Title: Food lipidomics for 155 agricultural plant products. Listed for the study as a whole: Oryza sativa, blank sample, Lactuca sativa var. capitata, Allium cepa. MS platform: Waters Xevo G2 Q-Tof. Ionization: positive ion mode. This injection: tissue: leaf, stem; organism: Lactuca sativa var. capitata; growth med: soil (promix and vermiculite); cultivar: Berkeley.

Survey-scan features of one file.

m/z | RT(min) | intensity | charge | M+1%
691.521 | 9.57 | 3.3e2 | - | -
758.580 | 9.57 | 3.1e2 | - | -
819.772 | 9.58 | 1.4e3 | - | -
861.791 | 9.58 | 3.7e2 | - | -
983.875 | 9.59 | 6.2e2 | - | -
1048.942 | 9.59 | 4.7e2 | - | -
128.110 | 9.59 | 3.2e2 | - | -
147.930 | 9.59 | 1.1e3 | - | -
714.502 | 9.59 | 1.1e3 | 1 | 43
149.932 | 9.59 | 1.1e3 | - | -
129.103 | 9.59 | 4.4e2 | - | -
716.524 | 9.59 | 4.1e2 | - | -
998.887 | 9.60 | 6.2e2 | - | -
537.440 | 9.60 | 5.4e2 | - | -
959.864 | 9.60 | 3.7e2 | - | -
982.888 | 9.60 | 1.1e3 | - | -
409.382 | 9.60 | 6.5e2 | - | -
546.500 | 9.60 | 5.2e2 | - | -
850.591 | 9.60 | 3.5e2 | - | -
860.785 | 9.60 | 3.1e2 | - | -
984.896 | 9.61 | 4.4e2 | - | -
714.515 | 9.61 | 6.3e2 | - | -
907.513 | 9.61 | 4.4e2 | - | -
957.855 | 9.61 | 1.4e3 | - | -
169.135 | 9.61 | 5.4e2 | - | -
983.914 | 9.61 | 4.8e2 | - | -
982.875 | 9.62 | 1.1e3 | - | -
893.545 | 9.62 | 8.2e2 | - | -
998.916 | 9.62 | 3.8e2 | - | -
425.793 | 9.62 | 4.8e2 | - | -
219.171 | 9.63 | 4.0e2 | - | -
780.558 | 9.63 | 3.5e2 | - | -
997.876 | 9.63 | 9.1e2 | - | -
1007.910 | 9.63 | 7.3e2 | - | -
190.957 | 9.63 | 6.7e2 | - | -
712.494 | 9.63 | 6.1e2 | - | -
392.288 | 9.63 | 4.5e2 | - | -
1007.890 | 9.64 | 8.7e2 | 1 | 31
882.810 | 9.64 | 6.2e2 | - | -
688.481 | 9.64 | 4.3e2 | - | -
918.849 | 9.64 | 3.7e2 | - | -
858.817 | 9.64 | 8.1e2 | - | -
829.713 | 9.64 | 5.1e2 | - | -
537.448 | 9.64 | 4.4e2 | - | -
689.693 | 9.64 | 3.1e2 | - | -
149.025 | 9.64 | 7.0e2 | - | -
688.686 | 9.64 | 4.2e2 | - | -
688.719 | 9.64 | 3.3e2 | - | -
897.842 | 9.65 | 5.2e2 | - | -
729.962 | 9.65 | 3.9e2 | - | -
729.480 | 9.65 | 3.0e2 | - | -
748.591 | 9.66 | 5.1e2 | - | -
758.574 | 9.66 | 4.8e2 | - | -
199.166 | 9.66 | 3.9e2 | - | -
693.449 | 9.66 | 3.0e2 | - | -
871.567 | 9.67 | 8.6e2 | - | -
429.379 | 9.68 | 5.9e2 | - | -
1090.927 | 9.68 | 3.6e2 | - | -
1041.809 | 9.68 | 3.0e2 | - | -
1049.864 | 9.69 | 3.1e2 | - | -
1025.820 | 9.70 | 8.2e2 | 1 | 77
1112.732 | 9.70 | 6.9e2 | - | -
713.485 | 9.70 | 4.9e2 | - | -
1091.926 | 9.70 | 4.5e2 | - | -
756.556 | 9.70 | 3.4e2 | - | -
924.860 | 9.70 | 3.2e2 | - | -
691.495 | 9.70 | 3.1e2 | - | -
183.150 | 9.70 | 2.9e2 | - | -
1113.765 | 9.71 | 3.2e2 | - | -
1109.739 | 9.72 | 9.4e2 | - | -
1136.958 | 9.72 | 6.1e2 | - | -
1150.969 | 9.72 | 5.8e2 | - | -
688.494 | 9.73 | 7.0e2 | - | -
1090.906 | 9.73 | 6.7e2 | - | -
1034.900 | 9.73 | 3.1e2 | - | -
756.542 | 9.73 | 3.0e2 | - | -
1047.895 | 9.74 | 9.3e2 | - | -
167.036 | 9.74 | 6.8e2 | - | -
1024.906 | 9.74 | 5.0e2 | - | -
429.365 | 9.74 | 3.8e2 | - | -
188.960 | 9.74 | 3.7e2 | - | -
1041.793 | 9.74 | 3.2e2 | - | -
1026.848 | 9.75 | 3.2e2 | 1 | 46
553.428 | 9.75 | 3.0e2 | - | -
1048.902 | 9.76 | 1.5e3 | - | -
170.130 | 9.76 | 1.0e3 | - | -
712.483 | 9.76 | 8.0e2 | - | -
894.549 | 9.76 | 4.1e2 | - | -
147.936 | 9.76 | 3.4e2 | - | -
149.029 | 9.76 | 3.2e2 | - | -
536.443 | 9.77 | 6.9e2 | - | -
690.477 | 9.77 | 6.7e2 | - | -
171.154 | 9.78 | 4.0e2 | - | -
1105.888 | 9.78 | 3.9e2 | - | -
1024.883 | 9.78 | 3.0e2 | - | -
1111.757 | 9.79 | 1.2e3 | - | -
713.469 | 9.79 | 4.3e2 | - | -
1110.774 | 9.80 | 4.3e2 | - | -
1109.760 | 9.80 | 3.7e2 | - | -
1004.817 | 9.80 | 3.6e2 | - | -
183.148 | 9.81 | 3.4e2 | - | -
893.534 | 9.82 | 8.3e2 | - | -
695.465 | 9.82 | 4.3e2 | - | -
169.140 | 9.82 | 4.1e2 | - | -
832.787 | 9.82 | 3.5e2 | - | -
871.569 | 9.83 | 1.3e3 | - | -
690.508 | 9.83 | 8.8e2 | 1 | 47
713.497 | 9.83 | 6.8e2 | - | -
149.028 | 9.83 | 5.5e2 | - | -
713.973 | 9.83 | 4.5e2 | - | -
944.861 | 9.83 | 3.1e2 | - | -
1061.890 | 9.83 | 8.8e2 | - | -
149.024 | 9.83 | 6.5e2 | - | -
279.157 | 9.83 | 4.7e2 | - | -
638.691 | 9.83 | 3.3e2 | - | -
397.377 | 9.83 | 3.1e2 | - | -
806.788 | 9.84 | 1.3e3 | 1 | 56
690.500 | 9.84 | 8.1e2 | - | -
392.285 | 9.84 | 4.9e2 | - | -
575.502 | 9.84 | 3.7e2 | - | -
1427.961 | 9.84 | 3.0e2 | - | -
808.805 | 9.84 | 8.2e2 | - | -
872.565 | 9.84 | 7.6e2 | 1 | 33
536.439 | 9.84 | 6.6e2 | - | -
666.714 | 9.84 | 1.3e3 | - | -
147.933 | 9.84 | 1.3e3 | - | -
129.102 | 9.84 | 5.7e2 | - | -
151.128 | 9.84 | 3.6e2 | - | -
808.821 | 9.85 | 5.7e2 | - | -
970.869 | 9.85 | 4.8e2 | - | -
971.889 | 9.85 | 4.1e2 | - | -
1062.938 | 9.85 | 4.0e2 | - | -
139.123 | 9.85 | 3.8e2 | - | -
712.463 | 9.85 | 3.8e2 | - | -
809.808 | 9.85 | 6.8e2 | - | -
397.383 | 9.85 | 4.8e2 | - | -
649.688 | 9.85 | 4.4e2 | - | -
171.150 | 9.85 | 3.6e2 | - | -
791.785 | 9.85 | 3.1e2 | - | -
190.956 | 9.86 | 8.5e2 | - | -
169.136 | 9.87 | 1.0e3 | - | -
445.371 | 9.87 | 3.7e2 | - | -
971.846 | 9.87 | 3.2e2 | - | -
832.807 | 9.87 | 6.9e2 | 1 | 66
744.000 | 9.88 | 4.2e2 | - | -
697.473 | 9.88 | 3.3e2 | - | -
933.862 | 9.88 | 7.6e2 | - | -
425.800 | 9.89 | 5.1e2 | - | -
713.486 | 9.89 | 5.1e2 | - | -
397.386 | 9.89 | 4.3e2 | - | -
158.154 | 9.89 | 3.0e2 | - | -
183.148 | 9.90 | 6.9e2 | - | -
958.873 | 9.90 | 4.8e2 | - | -
575.500 | 9.90 | 2.9e2 | - | -
147.937 | 9.90 | 6.0e2 | - | -
949.680 | 9.91 | 3.7e2 | - | -
190.960 | 9.91 | 8.4e2 | - | -
715.510 | 9.91 | 5.4e2 | - | -
894.553 | 9.91 | 4.6e2 | - | -
932.857 | 9.91 | 1.5e3 | - | -
1020.866 | 9.91 | 7.4e2 | - | -
1020.898 | 9.91 | 5.8e2 | - | -
717.443 | 9.92 | 5.1e2 | - | -
872.583 | 9.92 | 6.9e2 | 1 | 40
167.038 | 9.93 | 3.5e2 | - | -
149.930 | 9.93 | 1.0e3 | - | -
147.932 | 9.93 | 1.0e3 | - | -
536.449 | 9.93 | 8.5e2 | - | -
947.675 | 9.93 | 7.0e2 | - | -
170.129 | 9.94 | 1.0e3 | - | -
397.376 | 9.94 | 4.9e2 | - | -
139.124 | 9.94 | 3.5e2 | - | -
893.535 | 9.94 | 7.0e2 | - | -
758.578 | 9.94 | 5.4e2 | - | -
1020.845 | 9.94 | 4.7e2 | - | -
207.165 | 9.94 | 4.3e2 | - | -
536.434 | 9.94 | 7.7e2 | - | -
695.453 | 9.94 | 5.9e2 | - | -
690.524 | 9.94 | 5.3e2 | - | -
1020.880 | 9.94 | 3.9e2 | - | -
948.666 | 9.94 | 3.8e2 | - | -
190.956 | 9.95 | 8.0e2 | - | -
169.134 | 9.95 | 5.0e2 | - | -
758.567 | 9.95 | 3.7e2 | - | -
756.542 | 9.95 | 3.3e2 | - | -
892.539 | 9.95 | 3.1e2 | - | -
871.574 | 9.95 | 1.5e3 | - | -
715.497 | 9.96 | 5.1e2 | - | -
129.103 | 9.96 | 4.3e2 | - | -
899.874 | 9.96 | 3.8e2 | - | -
688.484 | 9.96 | 3.2e2 | - | -
713.478 | 9.97 | 4.9e2 | - | -
860.850 | 9.97 | 3.5e2 | - | -
860.811 | 9.98 | 5.4e2 | - | -
167.035 | 9.98 | 4.5e2 | - | -
690.722 | 9.99 | 3.2e2 | - | -
171.150 | 9.99 | 4.3e2 | - | -
167.039 | 10.00 | 5.2e2 | - | -
537.426 | 10.00 | 3.9e2 | - | -
391.286 | 10.00 | 1.5e3 | 1 | 33
147.931 | 10.00 | 1.0e3 | - | -
149.934 | 10.00 | 9.2e2 | - | -
872.572 | 10.01 | 8.5e2 | - | -
859.839 | 10.01 | 7.3e2 | - | -
859.821 | 10.01 | 9.3e2 | - | -
149.025 | 10.01 | 8.4e2 | - | -
758.585 | 10.01 | 5.7e2 | - | -
894.540 | 10.01 | 5.2e2 | 1 | 58
183.150 | 10.02 | 4.6e2 | - | -
695.475 | 10.02 | 3.7e2 | - | -
690.710 | 10.03 | 6.6e2 | - | -
147.934 | 10.03 | 6.8e2 | - | -
847.805 | 10.04 | 3.2e2 | - | -
190.960 | 10.04 | 8.8e2 | - | -
537.442 | 10.04 | 4.1e2 | - | -
139.126 | 10.04 | 3.2e2 | - | -
536.433 | 10.05 | 7.1e2 | - | -
545.501 | 10.05 | 4.0e2 | - | -
886.865 | 10.05 | 4.5e2 | - | -
1061.025 | 10.05 | 4.0e2 | - | -
958.905 | 10.05 | 3.9e2 | - | -
893.542 | 10.06 | 6.8e2 | - | -
782.550 | 10.06 | 4.8e2 | - | -
429.373 | 10.06 | 4.8e2 | - | -
758.561 | 10.06 | 4.4e2 | - | -
716.518 | 10.06 | 4.2e2 | - | -
149.932 | 10.06 | 1.0e3 | - | -
958.871 | 10.06 | 4.8e2 | - | -
758.589 | 10.06 | 2.9e2 | - | -
1150.861 | 10.06 | 3.7e2 | - | -
427.366 | 10.06 | 3.0e2 | - | -
871.568 | 10.07 | 1.2e3 | - | -
536.442 | 10.07 | 1.0e3 | - | -
695.463 | 10.07 | 7.0e2 | - | -
1147.861 | 10.07 | 3.1e2 | - | -
894.546 | 10.08 | 4.7e2 | - | -
959.894 | 10.08 | 2.9e2 | - | -
151.126 | 10.08 | 3.0e2 | - | -
169.133 | 10.09 | 6.0e2 | - | -
712.476 | 10.09 | 5.4e2 | - | -
427.379 | 10.09 | 3.0e2 | - | -
884.841 | 10.09 | 6.8e2 | - | -
712.497 | 10.09 | 6.7e2 | 1 | 32
1147.880 | 10.09 | 4.1e2 | 1 | 74
1061.006 | 10.10 | 8.9e2 | - | -
893.546 | 10.10 | 7.4e2 | - | -
911.840 | 10.10 | 6.2e2 | - | -
756.548 | 10.10 | 5.2e2 | - | -
1149.881 | 10.11 | 4.9e2 | - | -
716.520 | 10.11 | 3.9e2 | - | -
279.158 | 10.11 | 3.3e2 | - | -
690.493 | 10.11 | 5.2e2 | - | -
153.134 | 10.11 | 4.8e2 | - | -
758.566 | 10.11 | 3.9e2 | - | -
183.149 | 10.11 | 3.0e2 | - | -
1107.053 | 10.11 | 2.9e2 | - | -
780.547 | 10.12 | 3.4e2 | - | -
715.500 | 10.12 | 4.0e2 | - | -
445.365 | 10.13 | 5.2e2 | - | -
886.862 | 10.13 | 3.8e2 | - | -
894.532 | 10.13 | 3.7e2 | - | -
139.126 | 10.13 | 3.5e2 | - | -
884.839 | 10.13 | 1.3e3 | 1 | 73
170.128 | 10.13 | 9.1e2 | - | -
713.489 | 10.13 | 3.3e2 | - | -
757.552 | 10.13 | 3.0e2 | - | -
984.882 | 10.13 | 7.5e2 | - | -
946.872 | 10.13 | 3.2e2 | - | -
169.136 | 10.14 | 6.3e2 | - | -
190.958 | 10.15 | 9.0e2 | - | -
886.850 | 10.15 | 5.7e2 | - | -
895.555 | 10.15 | 3.3e2 | - | -
894.558 | 10.15 | 3.2e2 | - | -
717.458 | 10.16 | 4.2e2 | - | -
714.500 | 10.16 | 8.0e2 | - | -
1049.897 | 10.17 | 8.4e2 | - | -
536.427 | 10.17 | 3.9e2 | - | -
977.894 | 10.17 | 3.7e2 | - | -
691.499 | 10.17 | 3.1e2 | - | -
129.105 | 10.17 | 4.4e2 | - | -
1059.007 | 10.18 | 4.5e2 | - | -
758.563 | 10.18 | 4.4e2 | 1 | 39
691.519 | 10.18 | 3.5e2 | - | -
885.849 | 10.18 | 6.8e2 | - | -
713.501 | 10.19 | 3.6e2 | - | -
712.470 | 10.19 | 3.1e2 | - | -
137.111 | 10.19 | 3.0e2 | - | -
690.516 | 10.19 | 4.9e2 | - | -
887.834 | 10.19 | 3.0e2 | - | -
149.930 | 10.19 | 8.0e2 | - | -
392.283 | 10.19 | 4.7e2 | - | -
1089.939 | 10.19 | 3.4e2 | 1 | 88
125.107 | 10.19 | 3.2e2 | - | -
170.129 | 10.20 | 1.4e3 | - | -
171.147 | 10.20 | 6.2e2 | - | -
976.897 | 10.20 | 3.1e2 | - | -
688.499 | 10.20 | 4.4e2 | - | -
183.148 | 10.20 | 3.6e2 | - | -
690.503 | 10.21 | 8.0e2 | - | -
688.473 | 10.21 | 3.2e2 | - | -
391.289 | 10.21 | 1.1e3 | - | -
712.490 | 10.21 | 7.7e2 | - | -
1050.908 | 10.21 | 5.3e2 | - | -
207.158 | 10.21 | 3.1e2 | - | -
279.162 | 10.22 | 3.9e2 | - | -
183.152 | 10.22 | 3.4e2 | - | -
808.810 | 10.22 | 3.2e2 | - | -
169.136 | 10.22 | 6.7e2 | - | -
756.562 | 10.22 | 3.7e2 | - | -
429.373 | 10.23 | 1.1e3 | - | -
536.437 | 10.23 | 6.4e2 | - | -
894.534 | 10.23 | 3.8e2 | - | -
409.380 | 10.23 | 3.0e2 | - | -
575.506 | 10.23 | 6.4e2 | - | -
712.482 | 10.24 | 4.4e2 | - | -
782.577 | 10.24 | 3.9e2 | - | -
171.135 | 10.24 | 3.5e2 | - | -
427.380 | 10.24 | 3.5e2 | - | -
241.192 | 10.24 | 3.1e2 | - | -
872.568 | 10.24 | 8.9e2 | 1 | 25
429.367 | 10.24 | 7.8e2 | 1 | 44
158.158 | 10.25 | 3.0e2 | - | -
1049.930 | 10.25 | 4.7e2 | - | -
715.498 | 10.25 | 3.9e2 | - | -
151.124 | 10.25 | 3.5e2 | - | -
391.288 | 10.26 | 1.4e3 | - | -
907.522 | 10.26 | 4.8e2 | - | -
712.498 | 10.26 | 4.8e2 | - | -
1010.917 | 10.26 | 3.3e2 | - | -
169.131 | 10.26 | 5.3e2 | - | -
139.125 | 10.26 | 4.1e2 | - | -
149.029 | 10.26 | 3.3e2 | - | -
149.931 | 10.26 | 1.3e3 | - | -
717.441 | 10.26 | 4.6e2 | - | -
759.587 | 10.26 | 3.9e2 | - | -
714.531 | 10.26 | 3.8e2 | - | -
893.538 | 10.27 | 6.6e2 | - | -
171.148 | 10.27 | 3.3e2 | - | -
199.173 | 10.27 | 3.0e2 | - | -
871.572 | 10.27 | 1.4e3 | - | -
690.491 | 10.27 | 4.1e2 | - | -
913.849 | 10.28 | 3.7e2 | - | -
715.510 | 10.29 | 4.5e2 | - | -
149.025 | 10.29 | 8.2e2 | - | -
834.813 | 10.29 | 4.3e2 | - | -
780.557 | 10.29 | 4.2e2 | - | -
695.467 | 10.29 | 3.7e2 | - | -
690.503 | 10.30 | 6.7e2 | - | -
834.841 | 10.30 | 3.2e2 | - | -
445.375 | 10.30 | 3.0e2 | - | -
536.438 | 10.31 | 8.1e2 | 1 | 44
129.103 | 10.31 | 5.0e2 | - | -
147.932 | 10.32 | 1.3e3 | - | -
691.507 | 10.32 | 3.9e2 | - | -
425.801 | 10.32 | 3.1e2 | - | -
872.603 | 10.32 | 3.0e2 | - | -
836.822 | 10.32 | 7.0e2 | - | -
861.864 | 10.32 | 4.3e2 | - | -
892.535 | 10.32 | 4.3e2 | - | -
781.567 | 10.32 | 5.5e2 | - | -
861.821 | 10.34 | 3.9e2 | - | -
835.839 | 10.34 | 5.9e2 | - | -
695.456 | 10.34 | 3.8e2 | - | -
575.499 | 10.34 | 3.3e2 | - | -
834.830 | 10.35 | 6.9e2 | - | -
960.879 | 10.35 | 5.2e2 | - | -
183.145 | 10.35 | 3.4e2 | - | -
171.149 | 10.35 | 3.2e2 | - | -
167.033 | 10.36 | 6.7e2 | - | -
835.823 | 10.36 | 3.0e2 | - | -
149.931 | 10.36 | 9.4e2 | - | -
860.845 | 10.36 | 8.3e2 | - | -
690.487 | 10.36 | 7.7e2 | - | -
895.541 | 10.36 | 6.2e2 | - | -
836.852 | 10.36 | 5.6e2 | - | -
427.379 | 10.37 | 3.1e2 | - | -
190.955 | 10.37 | 7.6e2 | - | -
716.536 | 10.37 | 4.2e2 | - | -
279.159 | 10.37 | 3.1e2 | - | -
960.907 | 10.38 | 5.1e2 | - | -
861.850 | 10.38 | 4.5e2 | - | -
695.465 | 10.38 | 3.4e2 | - | -
712.494 | 10.38 | 7.1e2 | 1 | 40
893.554 | 10.38 | 5.9e2 | - | -
1206.082 | 10.39 | 5.9e2 | 1 | 65
139.119 | 10.39 | 3.0e2 | - | -
758.553 | 10.40 | 5.5e2 | - | -
535.429 | 10.40 | 3.8e2 | - | -
207.162 | 10.40 | 3.0e2 | - | -
690.509 | 10.41 | 7.2e2 | 1 | 35
961.888 | 10.41 | 4.0e2 | - | -
183.151 | 10.41 | 3.3e2 | - | -
279.160 | 10.41 | 3.7e2 | - | -
714.506 | 10.42 | 1.1e3 | - | -
887.857 | 10.42 | 7.1e2 | - | -
894.548 | 10.42 | 4.7e2 | - | -
241.204 | 10.43 | 3.8e2 | - | -
537.444 | 10.43 | 3.0e2 | - | -
171.153 | 10.43 | 3.5e2 | - | -
199.171 | 10.43 | 3.2e2 | - | -
